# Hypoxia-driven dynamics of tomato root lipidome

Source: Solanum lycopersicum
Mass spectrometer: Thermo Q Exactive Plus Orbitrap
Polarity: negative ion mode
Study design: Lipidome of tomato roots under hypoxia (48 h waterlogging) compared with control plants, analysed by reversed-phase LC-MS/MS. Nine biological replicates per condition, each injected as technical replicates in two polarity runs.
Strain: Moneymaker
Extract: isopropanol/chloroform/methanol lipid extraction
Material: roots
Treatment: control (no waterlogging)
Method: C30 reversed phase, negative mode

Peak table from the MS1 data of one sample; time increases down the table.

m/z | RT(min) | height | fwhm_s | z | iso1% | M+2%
279.0723 | 3.69 | 6.0e5 | 8 | - | - | -
207.8362 | 3.69 | 5.6e5 | 8 | - | - | -
205.8392 | 3.69 | 4.9e5 | 8 | - | - | -
173.0811 | 3.69 | 4.2e5 | 13 | - | - | -
293.8699 | 3.69 | 4.1e5 | 32 | 1 | 26 | 33
131.0338 | 3.69 | 3.6e5 | 22 | - | - | -
186.1128 | 3.69 | 3.4e5 | 10 | - | - | -
117.0180 | 3.69 | 2.9e5 | 13 | - | - | -
232.0437 | 3.69 | 2.4e5 | 16 | 1 | 15 | -
251.0411 | 3.69 | 2.4e5 | 8 | - | - | -
234.1577 | 3.69 | 2.3e5 | 41 | - | - | -
221.0816 | 3.69 | 2.2e5 | 19 | - | - | -
201.8014 | 3.69 | 2.0e5 | 6 | - | - | -
185.0812 | 3.69 | 2.0e5 | 16 | - | - | -
323.8113 | 3.69 | 2.0e5 | 10 | - | - | -
209.8334 | 3.69 | 1.9e5 | 6 | - | - | -
201.1125 | 3.69 | 1.8e5 | 13 | - | - | -
257.8192 | 3.69 | 1.8e5 | 6 | - | - | -
312.7691 | 3.69 | 1.5e5 | 17 | - | - | -
163.8393 | 3.69 | 1.4e5 | 8 | - | - | -
443.8234 | 3.69 | 1.4e5 | 24 | 1 | 43 | 66
329.8463 | 3.69 | 1.3e5 | 14 | - | - | -
215.8681 | 3.69 | 1.2e5 | 24 | - | - | -
137.8907 | 3.69 | 1.2e5 | 29 | - | - | -
135.9014 | 3.69 | 1.2e5 | 16 | - | - | -
165.8364 | 3.69 | 1.2e5 | 8 | - | - | -
162.0187 | 3.69 | 1.1e5 | 52 | - | - | -
112.9978 | 3.69 | 1.1e5 | 18 | - | - | -
255.8220 | 3.69 | 1.1e5 | 16 | - | - | -
162.8380 | 3.69 | 1.1e5 | 13 | - | - | -
112.9884 | 3.69 | 1.1e5 | 52 | - | - | -
168.8354 | 3.69 | 1.1e5 | 13 | - | - | -
116.0340 | 3.69 | 9.8e4 | 29 | - | - | -
155.8646 | 3.69 | 9.7e4 | 8 | - | - | -
169.8626 | 3.69 | 8.8e4 | 8 | - | - | -
215.1286 | 3.69 | 8.1e4 | 8 | - | - | -
322.7978 | 3.69 | 7.9e4 | 22 | - | - | -
217.8652 | 3.69 | 7.9e4 | 11 | - | - | -
131.0603 | 3.69 | 7.8e4 | 18 | - | - | -
309.1710 | 3.69 | 7.7e4 | 14 | - | - | -
172.8296 | 3.69 | 7.1e4 | 10 | - | - | -
273.8275 | 3.69 | 7.1e4 | 6 | - | - | -
213.1128 | 3.69 | 7.0e4 | 14 | - | - | -
339.1818 | 3.69 | 6.9e4 | 14 | - | - | -
261.7754 | 3.69 | 6.3e4 | 11 | - | - | -
311.2232 | 3.69 | 6.3e4 | 10 | - | - | -
331.8432 | 3.69 | 6.0e4 | 13 | - | - | -
135.8936 | 3.71 | 4.2e5 | 25 | - | - | -
179.8915 | 3.71 | 2.7e5 | 25 | - | - | -
132.8990 | 3.71 | 1.7e5 | 33 | - | - | -
153.8676 | 3.71 | 1.5e5 | 13 | - | - | -
144.0656 | 3.71 | 1.3e5 | 24 | - | - | -
170.8324 | 3.71 | 1.3e5 | 22 | - | - | -
112.9805 | 3.71 | 1.1e5 | 11 | - | - | -
112.9461 | 3.71 | 9.5e4 | 22 | - | - | -
150.8885 | 3.74 | 7.4e4 | 30 | - | - | -
144.9286 | 3.76 | 1.1e5 | 21 | - | - | -
100.9287 | 3.82 | 6.0e4 | 62 | - | - | -
158.9676 | 3.84 | 7.3e4 | 9 | - | - | -
115.9602 | 3.90 | 2.0e5 | 21 | - | - | -
115.9234 | 3.90 | 1.9e5 | 35 | - | - | -
537.3283 | 3.90 | 1.4e5 | 16 | 1 | 39 | -
144.9794 | 3.90 | 1.2e5 | 33 | - | - | -
243.9135 | 3.90 | 5.9e4 | 52 | - | - | -
112.9979 | 3.92 | 6.8e4 | 9 | - | - | -
245.8489 | 3.92 | 6.7e4 | 48 | - | - | -
200.8511 | 3.95 | 3.8e5 | 196 | - | - | -
257.9086 | 3.95 | 3.4e5 | 110 | - | - | -
244.8486 | 3.95 | 2.4e5 | 111 | - | - | -
371.8860 | 3.95 | 1.3e5 | 41 | - | - | -
120.9213 | 3.95 | 7.2e4 | 49 | - | - | -
301.9042 | 3.98 | 1.6e5 | 121 | - | - | -
130.9278 | 4.00 | 4.5e5 | 13 | - | - | -
115.9150 | 4.00 | 2.0e5 | 30 | - | - | -
158.9805 | 4.00 | 5.9e4 | 51 | - | - | -
115.8795 | 4.03 | 2.0e5 | 52 | - | - | -
144.8666 | 4.03 | 1.3e5 | 21 | - | - | -
201.8488 | 4.03 | 1.2e5 | 99 | - | - | -
289.8466 | 4.03 | 9.1e4 | 101 | - | - | -
158.9096 | 4.03 | 7.2e4 | 77 | - | - | -
130.9278 | 4.08 | 4.4e5 | 30 | - | - | -
144.9167 | 4.08 | 1.4e5 | 84 | - | - | -
158.9674 | 4.08 | 8.6e4 | 24 | - | - | -
101.9400 | 4.11 | 3.2e5 | 157 | - | - | -
117.9239 | 4.11 | 2.7e5 | 82 | - | - | -
434.3124 | 4.14 | 7.5e4 | 13 | - | - | -
115.9607 | 4.16 | 1.7e5 | 29 | - | - | -
193.9307 | 4.16 | 9.3e4 | 21 | - | - | -
423.2520 | 4.16 | 6.9e4 | 36 | - | - | -
835.4340 | 4.22 | 3.2e5 | 25 | 1 | 49 | 16
115.9152 | 4.22 | 1.9e5 | 22 | - | - | -
144.9796 | 4.22 | 1.3e5 | 27 | - | - | -
793.4232 | 4.22 | 7.3e4 | 14 | - | - | -
206.8827 | 4.22 | 6.2e4 | 27 | - | - | -
215.0094 | 4.22 | 6.0e4 | 32 | - | - | -
260.9052 | 4.22 | 5.9e4 | 29 | - | - | -
158.9813 | 4.27 | 8.6e4 | 41 | - | - | -
538.3153 | 4.27 | 6.4e4 | 16 | - | - | -
144.9173 | 4.29 | 1.1e5 | 24 | - | - | -
112.9801 | 4.29 | 7.5e4 | 25 | - | - | -
422.1406 | 4.32 | 2.9e5 | 22 | 1 | 28 | -
377.1428 | 4.32 | 1.7e5 | 22 | - | - | -
536.1178 | 4.32 | 5.9e4 | 21 | - | - | -
115.9154 | 4.37 | 1.7e5 | 19 | - | - | -
116.8869 | 4.37 | 8.9e4 | 33 | - | - | -
158.9678 | 4.37 | 7.3e4 | 38 | - | - | -
372.1248 | 4.40 | 1.9e5 | 24 | 1 | 32 | -
193.9307 | 4.40 | 8.2e4 | 10 | - | - | -
116.9237 | 4.43 | 1.2e5 | 30 | - | - | -
112.9802 | 4.45 | 7.9e4 | 36 | - | - | -
100.9246 | 4.48 | 6.7e5 | 11 | - | - | -
213.9182 | 4.48 | 1.8e5 | 108 | - | - | -
115.9250 | 4.48 | 8.8e4 | 17 | - | - | -
144.9284 | 4.53 | 1.3e5 | 42 | - | - | -
471.3805 | 4.58 | 2.3e5 | 17 | 1 | 34 | -
115.8784 | 4.58 | 1.7e5 | 36 | - | - | -
737.3974 | 4.58 | 1.4e5 | 22 | - | - | -
327.1271 | 4.63 | 1.5e5 | 24 | - | - | -
115.9592 | 4.66 | 1.9e5 | 12 | - | - | -
551.3439 | 4.66 | 7.4e4 | 11 | 1 | 32 | -
738.4010 | 4.66 | 7.3e4 | 16 | - | - | -
419.8755 | 4.69 | 1.0e5 | 86 | - | - | -
144.9163 | 4.71 | 1.1e5 | 32 | - | - | -
116.9690 | 4.71 | 7.5e4 | 15 | - | - | -
100.9246 | 4.76 | 6.2e5 | 11 | - | - | -
130.9277 | 4.76 | 4.3e5 | 18 | - | - | -
116.9237 | 4.76 | 1.2e5 | 12 | - | - | -
115.8795 | 4.79 | 1.9e5 | 12 | - | - | -
115.9159 | 4.79 | 1.5e5 | 25 | - | - | -
116.8858 | 4.79 | 1.0e5 | 50 | - | - | -
415.8815 | 4.81 | 1.3e5 | 94 | - | - | -
849.4494 | 4.84 | 1.3e5 | 17 | 1 | 55 | -
158.9811 | 4.84 | 6.7e4 | 18 | - | - | -
568.3622 | 4.89 | 2.1e5 | 29 | 1 | 32 | -
130.9277 | 4.91 | 3.6e5 | 6 | - | - | -
176.9124 | 4.91 | 8.9e4 | 6 | - | - | -
112.9976 | 4.91 | 6.7e4 | 8 | - | - | -
195.8102 | 4.94 | 2.4e5 | 5 | - | - | -
321.8142 | 4.94 | 1.9e5 | 5 | - | - | -
443.8233 | 4.94 | 1.1e5 | 9 | - | - | -
150.8884 | 4.94 | 8.0e4 | 12 | - | - | -
294.8698 | 4.94 | 7.7e4 | 14 | - | - | -
181.8885 | 4.94 | 5.9e4 | 28 | - | - | -
115.9151 | 4.96 | 1.8e5 | 51 | - | - | -
112.9801 | 4.96 | 8.5e4 | 25 | - | - | -
100.9246 | 4.99 | 6.0e5 | 15 | - | - | -
144.8652 | 4.99 | 1.2e5 | 50 | - | - | -
694.4304 | 5.02 | 7.4e4 | 29 | 1 | 39 | -
335.9124 | 5.07 | 1.2e5 | 110 | - | - | -
471.3328 | 5.07 | 9.0e4 | 14 | - | - | -
112.9893 | 5.07 | 7.2e4 | 44 | - | - | -
144.9165 | 5.10 | 1.2e5 | 29 | - | - | -
285.2437 | 5.12 | 3.2e5 | 25 | 1 | 20 | -
480.3097 | 5.12 | 2.7e5 | 11 | 1 | 27 | -
148.9177 | 5.12 | 2.6e5 | 181 | - | - | -
299.7765 | 5.12 | 1.2e5 | 100 | - | - | -
228.9055 | 5.12 | 8.8e4 | 100 | - | - | -
132.9715 | 5.12 | 6.3e4 | 78 | - | - | -
115.9597 | 5.15 | 2.1e5 | 26 | - | - | -
116.9679 | 5.15 | 9.6e4 | 28 | - | - | -
115.9160 | 5.17 | 1.7e5 | 12 | - | - | -
115.9230 | 5.20 | 1.8e5 | 130 | - | - | -
144.9167 | 5.20 | 1.2e5 | 41 | - | - | -
146.9378 | 5.20 | 1.0e5 | 137 | - | - | -
130.9278 | 5.23 | 5.4e5 | 38 | - | - | -
117.9238 | 5.23 | 2.6e5 | 43 | - | - | -
144.9282 | 5.23 | 1.3e5 | 48 | - | - | -
563.3358 | 5.23 | 9.8e4 | 22 | - | - | -
115.9405 | 5.23 | 9.1e4 | 76 | - | - | -
132.9273 | 5.23 | 7.5e4 | 137 | - | - | -
115.8783 | 5.25 | 2.1e5 | 17 | - | - | -
158.9085 | 5.25 | 1.3e5 | 17 | - | - | -
112.9448 | 5.25 | 1.2e5 | 17 | - | - | -
116.8857 | 5.25 | 1.1e5 | 27 | - | - | -
214.8589 | 5.25 | 7.8e4 | 102 | - | - | -
132.9170 | 5.25 | 6.4e4 | 47 | - | - | -
606.3779 | 5.28 | 8.5e4 | 22 | - | - | -
113.0231 | 5.33 | 2.1e5 | 22 | - | - | -
158.9672 | 5.33 | 1.8e5 | 14 | - | - | -
437.2059 | 5.33 | 6.7e4 | 22 | - | - | -
426.1588 | 5.33 | 6.5e4 | 22 | - | - | -
119.9333 | 5.33 | 6.4e4 | 27 | - | - | -
159.9815 | 5.33 | 6.1e4 | 10 | - | - | -
779.4075 | 5.36 | 2.0e5 | 11 | 1 | 33 | -
422.1617 | 5.36 | 6.2e4 | 11 | - | - | -
158.9801 | 5.38 | 1.2e5 | 41 | - | - | -
612.9478 | 5.38 | 6.0e4 | 44 | - | - | -
150.9800 | 5.41 | 5.9e4 | 10 | - | - | -
498.9704 | 5.41 | 5.9e4 | 27 | - | - | -
349.2420 | 5.46 | 2.2e5 | 11 | 1 | 21 | -
375.2754 | 5.46 | 1.9e5 | 13 | 1 | 20 | -
112.9879 | 5.46 | 1.2e5 | 91 | - | - | -
170.8324 | 5.46 | 6.0e4 | 14 | - | - | -
112.9801 | 5.49 | 1.3e5 | 30 | - | - | -
137.8907 | 5.49 | 8.5e4 | 21 | - | - | -
159.9818 | 5.49 | 6.1e4 | 62 | - | - | -
265.1446 | 5.52 | 4.3e5 | 14 | 1 | 17 | -
160.9783 | 5.52 | 3.2e5 | 35 | 1 | 9 | -
158.9679 | 5.52 | 2.1e5 | 22 | - | - | -
158.9100 | 5.52 | 1.8e5 | 35 | - | - | -
